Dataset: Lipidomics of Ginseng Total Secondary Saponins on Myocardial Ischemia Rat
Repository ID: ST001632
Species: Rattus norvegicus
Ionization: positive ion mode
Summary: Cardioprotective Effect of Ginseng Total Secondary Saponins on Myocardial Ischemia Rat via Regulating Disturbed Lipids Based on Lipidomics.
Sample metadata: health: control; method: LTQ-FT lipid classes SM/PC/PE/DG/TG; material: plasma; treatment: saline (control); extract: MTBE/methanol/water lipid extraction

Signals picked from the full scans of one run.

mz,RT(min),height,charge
496.325,7.81,1.3e4,-
1015.674,7.81,1.0e4,1
518.322,7.83,5.4e4,-
508.340,7.83,1.8e4,-
497.331,7.83,7.0e3,-
992.677,7.84,3.4e4,-
496.359,7.84,7.7e3,-
570.355,7.91,4.8e4,1
679.512,7.94,1.8e4,-
400.342,7.96,1.3e4,-
519.325,7.97,1.3e4,-
496.327,8.01,3.9e4,-
496.340,8.07,2.5e6,1
991.672,8.07,7.8e5,1
1013.654,8.08,2.0e4,-
546.355,8.16,3.1e4,-
454.293,8.16,1.0e4,-
570.355,8.21,1.0e4,-
496.328,8.21,9.2e3,-
547.359,8.21,9.2e3,-
426.358,8.24,9.0e3,-
522.374,8.32,6.3e3,-
523.359,8.34,2.7e5,1
1043.705,8.34,5.2e4,1
522.342,8.34,2.0e4,1
522.334,8.34,8.9e3,1
522.370,8.34,7.1e3,-
522.387,8.37,5.7e3,-
522.355,8.40,1.0e6,-
544.337,8.40,5.0e4,1
523.345,8.40,9.4e3,-
482.361,8.42,9.6e4,1
480.309,8.42,7.4e3,-
504.342,8.42,5.5e3,-
572.371,8.48,2.0e4,1
480.345,8.48,1.5e4,-
403.233,8.50,3.6e4,1
425.215,8.51,2.2e4,-
827.440,8.51,1.5e4,-
544.337,8.51,8.9e3,-
701.493,8.53,3.5e4,-
510.355,8.60,1.5e5,1
532.337,8.60,9.6e3,1
548.371,8.62,6.4e4,1
508.376,8.71,5.7e4,1
814.577,8.83,2.4e4,1
536.371,8.83,1.5e4,1
702.497,8.83,1.3e4,1
679.511,8.87,2.5e4,-
793.599,8.87,6.5e3,-
809.622,8.87,5.3e3,-
1047.736,8.93,3.7e4,1
524.357,8.93,1.5e4,-
524.347,8.93,5.8e3,-
792.595,8.98,1.3e4,-
680.515,8.98,1.1e4,-
524.390,9.09,2.0e4,-
1048.703,9.09,1.3e4,-
524.317,9.09,9.4e3,-
524.414,9.09,9.3e3,-
524.311,9.09,8.2e3,-
524.328,9.09,7.6e3,-
524.386,9.12,1.6e4,-
524.338,9.12,1.3e4,-
524.402,9.12,1.0e4,-
524.471,9.12,8.2e3,-
524.302,9.12,6.9e3,-
524.454,9.12,5.9e3,-
1047.736,9.14,4.6e5,1
1069.717,9.14,2.0e4,-
524.371,9.16,2.3e6,1
546.353,9.22,8.2e4,-
482.324,9.23,4.0e4,-
792.596,9.26,1.8e4,-
547.357,9.26,1.8e4,-
550.387,9.31,1.4e5,1
572.369,9.31,1.6e4,1
425.215,9.46,5.7e3,-
510.392,9.49,1.9e4,1
560.369,9.51,1.6e4,1
532.374,9.51,9.0e3,-
717.467,9.51,7.3e3,-
508.376,9.51,6.6e3,-
546.353,9.53,6.1e3,-
538.387,9.63,4.8e4,1
793.599,9.71,6.2e3,-
588.409,9.80,1.2e4,1
701.493,9.81,1.5e5,1
814.577,9.81,1.2e5,1
546.353,9.81,3.0e4,-
927.662,9.81,2.3e4,1
574.384,9.81,1.7e4,-
518.322,9.81,1.4e4,-
830.551,9.83,8.6e3,-
717.467,9.84,1.0e4,-
425.215,9.98,6.8e3,-
705.343,10.02,1.4e4,1
654.332,10.03,2.1e4,1
439.133,10.03,1.9e4,1
552.402,10.05,2.8e4,1
578.418,10.19,5.6e4,1
600.400,10.21,1.2e4,-
814.577,10.23,6.8e4,1
496.340,10.23,1.2e4,-
524.371,10.24,3.5e4,1
679.511,10.31,4.6e4,1
792.595,10.31,1.8e4,1
403.233,10.31,5.3e3,-
696.537,10.31,5.1e3,-
809.622,10.32,7.0e3,-
749.447,10.36,6.2e3,-
538.423,10.37,2.1e4,-
604.434,10.37,9.5e3,-
701.493,10.39,1.9e5,1
814.577,10.39,1.4e5,1
927.662,10.39,2.7e4,1
588.409,10.39,1.4e4,1
717.467,10.42,1.1e4,-
703.500,10.44,1.5e4,-
564.439,10.44,9.6e3,-
594.161,10.44,7.1e3,-
733.453,10.50,1.1e4,-
717.458,10.60,5.1e4,1
738.387,10.60,9.3e3,1
619.481,10.63,6.6e3,-
570.400,10.74,6.1e3,-
992.746,10.78,5.8e3,1
580.434,10.80,1.9e4,1
948.719,10.81,7.1e3,1
545.402,10.83,6.5e3,-
904.693,10.85,1.2e4,1
447.345,10.88,2.8e4,1
860.667,10.88,1.8e4,1
442.389,10.88,1.6e4,1
816.641,10.90,1.6e4,1
772.614,10.94,2.0e4,1
814.577,10.95,2.3e4,1
580.434,10.95,6.7e3,-
606.449,10.97,3.0e4,1
524.371,10.97,2.0e4,-
792.595,10.97,2.0e4,1
728.588,10.97,1.6e4,1
560.431,10.97,1.5e4,-
496.340,10.97,7.4e3,-
809.622,10.97,7.0e3,-
632.465,10.99,2.6e4,1
594.449,10.99,1.3e4,-
684.562,11.02,2.0e4,1
566.455,11.02,1.1e4,-
403.233,11.02,6.9e3,-
413.266,11.03,9.0e4,1
454.293,11.03,4.1e4,-
429.240,11.03,3.9e4,-
803.543,11.05,2.6e5,1
798.588,11.05,4.3e4,1
819.517,11.05,1.6e4,1
640.535,11.05,1.4e4,-
401.771,11.05,6.7e3,-
675.676,11.08,2.6e4,-
592.470,11.10,5.4e3,-
640.442,11.11,1.7e4,-
815.491,11.13,5.7e3,-
425.215,11.22,8.5e3,-
835.522,11.30,1.1e4,-
598.431,11.32,3.8e4,1
473.318,11.37,8.5e3,-
541.355,11.39,1.2e4,-
608.465,11.42,4.5e4,1
425.215,11.44,9.8e3,-
634.480,11.45,1.5e4,1
719.570,11.52,5.7e3,-
801.552,11.59,4.9e4,1
856.512,11.67,2.6e4,1
717.554,11.69,2.2e4,1
802.596,11.69,1.5e4,-
798.565,11.69,1.0e4,-
801.592,11.69,8.9e3,-
828.554,11.70,1.1e5,1
675.543,11.72,4.2e5,1
878.570,11.72,5.8e4,1
701.493,11.74,7.5e4,1
697.525,11.74,2.6e4,-
832.513,11.75,7.5e4,-
814.578,11.75,7.1e4,1
429.373,11.75,2.0e4,-
775.575,11.77,1.5e5,1
626.463,11.77,2.1e4,-
701.558,11.78,2.4e6,1
778.538,11.78,1.3e5,1
723.541,11.78,1.1e5,1
780.554,11.80,2.4e5,1
804.554,11.83,2.4e5,1
854.569,11.84,3.9e5,1
808.585,11.89,1.1e4,-
754.538,11.90,1.2e5,1
727.574,11.90,1.9e4,-
730.538,11.94,1.9e5,1
689.559,11.94,7.0e4,-
679.511,11.94,5.7e4,1
793.599,11.97,1.9e4,-
830.569,11.98,1.3e6,1
780.553,11.98,5.9e5,1
792.553,11.98,7.0e4,1
856.586,11.98,6.5e4,1
415.284,11.98,3.2e4,-
690.562,11.98,2.7e4,-
803.541,11.98,1.2e4,-
756.554,12.01,5.3e5,1
803.605,12.01,3.4e4,-
876.560,12.03,2.1e5,1
756.526,12.04,1.2e4,-
852.559,12.06,8.2e4,-
782.569,12.09,1.6e6,1
768.554,12.09,2.1e5,1
902.575,12.09,6.6e4,-
403.284,12.12,1.4e5,2
744.553,12.12,1.2e5,1
828.552,12.12,5.3e4,1
806.568,12.13,4.8e6,1
403.291,12.13,1.9e4,-
703.574,12.18,2.0e6,1
725.557,12.19,2.1e4,-
832.585,12.21,3.5e5,1
729.590,12.22,9.9e4,-
792.590,12.22,4.8e4,-
808.585,12.24,7.4e5,1
732.554,12.25,1.9e5,1
782.568,12.27,3.5e6,1
758.568,12.34,4.1e6,1
904.591,12.37,2.8e5,1
784.584,12.39,1.3e6,1
796.585,12.45,2.2e5,1
766.574,12.45,1.0e5,1
768.590,12.48,2.7e5,1
834.600,12.51,2.4e6,1
772.585,12.51,2.3e5,1
417.300,12.51,6.6e4,-
794.606,12.52,3.1e5,1
744.590,12.52,8.1e4,-
906.607,12.52,5.5e4,-
724.527,12.55,5.8e4,-
734.569,12.57,1.3e6,1
836.617,12.57,4.4e5,1
731.606,12.57,3.2e5,1
810.600,12.63,4.8e6,1
760.585,12.63,1.3e6,1
405.300,12.64,1.2e5,2
786.599,12.67,5.1e6,1
809.652,12.67,5.5e4,1
808.582,12.69,5.5e4,-
786.519,12.70,2.6e4,-
768.553,12.72,8.8e4,-
836.616,12.73,3.1e5,1
812.616,12.75,1.6e6,1
834.599,12.75,5.3e4,-
406.308,12.75,4.7e4,-
748.585,12.75,3.8e4,-
824.616,12.76,1.5e5,1
634.540,12.76,5.8e4,-
720.590,12.78,1.7e5,1
774.601,12.78,9.0e4,1
684.556,12.78,2.7e4,-
812.660,12.79,1.0e4,-
746.605,12.81,3.5e5,1
800.616,12.81,2.4e5,1
796.621,12.81,1.9e5,1
794.606,12.81,5.4e4,-
797.653,12.81,3.3e4,-
822.637,12.81,3.0e4,-
809.621,12.81,2.3e4,-
838.632,12.84,3.1e5,1
772.621,12.85,4.7e4,1
758.569,12.87,3.7e4,-
752.559,12.89,8.6e4,-
784.582,12.89,3.1e4,-
762.600,12.90,8.8e5,1
759.637,12.93,1.0e5,1
788.616,12.95,1.4e6,1
814.631,12.96,2.8e5,1
812.599,12.96,1.4e4,-
811.668,12.98,1.2e6,1
788.650,12.98,1.4e4,-
785.653,12.99,2.6e5,1
405.834,12.99,2.7e4,-
833.651,13.01,5.0e4,1
840.648,13.01,4.6e4,1
824.653,13.01,2.7e4,-
836.615,13.01,1.9e4,-
636.556,13.02,1.3e5,1
610.541,13.02,4.5e4,-
782.569,13.04,2.8e4,1
776.616,13.04,2.7e4,1
806.569,13.04,1.3e4,-
641.511,13.05,1.8e4,-
802.632,13.08,4.3e4,-
780.589,13.08,3.1e4,-
831.695,13.08,3.0e4,-
638.572,13.10,6.2e4,1
748.620,13.10,2.6e4,-
773.653,13.11,5.8e4,1
824.652,13.11,2.6e4,1
731.491,13.13,2.2e5,1
874.564,13.13,4.1e4,1
721.506,13.13,3.5e4,-
814.575,13.13,2.2e4,-
680.479,13.14,5.1e5,1
799.668,13.14,2.6e5,1
685.435,13.14,2.4e4,-
736.543,13.14,2.3e4,-
663.453,13.16,4.5e5,1
723.511,13.16,8.0e4,1
708.510,13.16,3.0e4,-
764.573,13.17,4.4e4,-
750.557,13.17,3.7e4,-
701.494,13.21,4.4e4,-
733.497,13.21,2.5e4,-
790.632,13.22,1.7e5,1
816.647,13.22,7.1e4,1
638.572,13.24,2.5e4,-
835.666,13.25,1.1e5,-
813.683,13.27,3.6e6,1
406.842,13.27,1.0e5,2
406.846,13.27,1.5e4,-
814.764,13.28,1.6e4,-
787.669,13.30,8.5e5,1
813.779,13.30,1.7e4,-
842.663,13.31,4.3e4,-
839.701,13.31,3.6e4,-
809.650,13.31,2.6e4,1
868.680,13.31,2.5e4,-
814.722,13.31,1.5e4,-
814.748,13.31,1.4e4,-
836.670,13.33,7.0e4,-
806.568,13.33,1.1e4,-
760.585,13.36,1.5e4,-
815.702,13.40,4.8e4,-
638.572,13.40,6.1e3,-
878.700,13.42,2.5e4,-
801.684,13.45,1.7e6,1
827.700,13.45,1.5e5,1
823.666,13.45,8.4e4,1
400.842,13.45,4.4e4,2
856.678,13.45,2.5e4,-
759.573,13.45,1.6e4,-
802.636,13.46,8.0e3,-
808.586,13.48,6.8e3,-
400.848,13.50,5.4e3,-
620.561,13.51,5.4e4,1
830.708,13.51,1.7e4,-
798.681,13.53,2.0e4,-
701.494,13.54,3.6e4,1
814.577,13.54,2.9e4,1
894.695,13.54,2.3e4,1
844.679,13.54,1.5e4,-
731.492,13.54,8.4e3,-
794.603,13.57,8.1e3,-
905.682,13.59,1.6e4,-
837.682,13.60,1.9e5,1
841.716,13.60,9.8e4,1
870.695,13.60,5.8e4,1
647.459,13.62,4.0e4,-
853.655,13.62,3.9e4,-
815.631,13.62,2.0e4,1
815.608,13.62,1.4e4,-
810.626,13.62,9.5e3,-
816.803,13.63,1.1e4,-
815.698,13.65,4.2e6,1
407.850,13.65,1.2e5,2
812.697,13.71,4.4e4,1
648.629,13.71,3.3e4,1
630.619,13.73,1.5e4,-
687.571,13.77,1.1e4,-
851.697,13.79,3.7e4,1
596.562,13.79,2.2e4,-
817.719,13.79,1.3e4,-
794.602,13.79,1.1e4,-
829.715,13.80,3.4e5,1
622.577,13.80,1.3e5,1
627.532,13.80,2.9e4,-
696.537,13.80,1.6e4,-
681.517,13.80,1.3e4,-
643.506,13.82,3.3e4,1
668.655,13.83,2.2e4,-
809.622,13.83,2.2e4,1
636.629,13.85,4.4e4,1
618.618,13.87,2.1e4,-
990.756,13.90,2.0e4,1
945.695,13.93,1.9e4,1
961.669,13.93,1.7e4,-
940.739,13.94,2.1e5,1
914.724,13.94,1.2e4,-
731.491,13.99,8.3e3,-
966.755,14.01,3.8e5,1
971.710,14.01,2.8e4,1
987.685,14.01,2.6e4,1
1017.769,14.01,1.6e4,-
794.603,14.01,9.9e3,-
843.731,14.04,3.6e4,1
650.644,14.05,2.6e5,1
632.634,14.05,1.1e5,1
